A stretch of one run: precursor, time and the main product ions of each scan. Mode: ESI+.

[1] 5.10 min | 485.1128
strong (>30%): 485.1172
medium (5-30%): 197.0318 425.0215 372.1108 365.0980 383.9735 426.0453 339.2604 225.0701 277.0257 399.2780
weak (<5%): 301.0662 216.9207 303.8260 333.0786 389.7330 416.1860 419.9698 140.1381 283.0459 469.2348 270.8684 419.9942 427.2916 427.2541 437.2385

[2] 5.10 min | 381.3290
strong (>30%): 381.3277
medium (5-30%): 363.3235 82.9416 135.0776 359.3463 111.0384 375.2029
weak (<5%): 243.8219

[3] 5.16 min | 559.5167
strong (>30%): 559.5169
medium (5-30%): 517.8770 213.0022 417.1887 308.9577 229.9978 476.6519 261.0057 403.2070 411.0580 541.0839 503.1493

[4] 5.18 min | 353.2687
strong (>30%): 331.3038 353.2687
medium (5-30%): 313.2946 295.2882 113.0772 95.0154 129.0728 99.0630 332.3045 131.0910 97.0988 149.1016 145.1049 77.0042 314.2868 118.0733 174.9043 337.0130 96.0152 344.8227 350.3117 147.0793 77.0196 103.0561 253.2322 111.0613 147.0645 194.8474

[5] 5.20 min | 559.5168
strong (>30%): 559.5116
medium (5-30%): 414.9502 353.2827 417.9059 345.7817 398.7444 557.3519 372.1100 381.2759 207.9731 307.2301 354.8449 409.8911 480.2112 510.6105 384.2101 459.1757 501.1789 196.8522 461.4539 539.1052 278.2185 556.2114

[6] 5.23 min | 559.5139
strong (>30%): 559.5162
medium (5-30%): 134.9630 557.3228 432.9169 240.0888 137.9855 305.2650 557.1013 377.2830 556.4072 471.9254 232.8837 329.0055 440.1130 479.7270 517.3879 432.6777 196.8617 490.3810
weak (<5%): 348.7935 528.6905

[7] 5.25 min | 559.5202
strong (>30%): 559.5229
medium (5-30%): 433.2527 227.0672 223.0677 293.8985 151.0730 238.9223 521.8380
weak (<5%): 310.8099 520.2577 556.4782 450.0328 538.5051 424.8867 440.8045 556.4211 542.3344 549.1340 549.6054

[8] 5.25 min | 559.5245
strong (>30%): 557.3990 350.8409 426.1060 446.6941 454.7109 226.9511 233.1821 249.9531 307.0074 393.1554 539.0294 429.2407 531.1477 319.8287 421.2953 445.2617 503.1834

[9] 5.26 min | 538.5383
strong (>30%): 282.2805 299.3037 538.5354
medium (5-30%): 311.3006 495.0822 254.2613 342.2713 536.3605 212.1364 199.0532 282.2140 341.7863 368.2839 497.2710 515.4075 247.1687 257.2677 143.0851 300.3082 338.2534 270.8597 461.0175 416.8909 331.3013 350.2769 356.7195 283.2732 414.4178

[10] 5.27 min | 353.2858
strong (>30%): 331.3026 313.2919 353.2807
medium (5-30%): 332.3086 127.0906 333.3024 349.3098 295.2793 177.1352 298.2723 111.0597 99.0594 118.0712 131.0873 318.0773 255.2094 75.0235 314.3006 291.2429 237.2067 331.7934 85.0972 135.0829 140.9249 113.1327 351.1078 129.0749 113.0779

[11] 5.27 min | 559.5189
strong (>30%): 559.5196
medium (5-30%): 441.3224 271.9003 403.3123 504.7964 214.0909 117.1362 184.8894 385.2509
weak (<5%): 422.9951 190.9218 277.8284 557.2933 217.9566 203.1687 556.4008 364.2002

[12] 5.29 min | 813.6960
strong (>30%): 184.0754
medium (5-30%): 813.7043 563.4420 507.6606 810.6973 183.0602 399.2491 760.0179 633.7182 191.9153 811.4189 185.0763 795.6753 711.4561 124.9974 744.7457 719.3275 449.0608 502.1852 751.5756 437.9071 465.0161 589.9454
weak (<5%): 722.0687 496.3022 523.6798 297.1320 365.1346

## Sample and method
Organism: Homo sapiens
Acquired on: maXis
Run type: standard
Study: DrugMetabolism
Tags: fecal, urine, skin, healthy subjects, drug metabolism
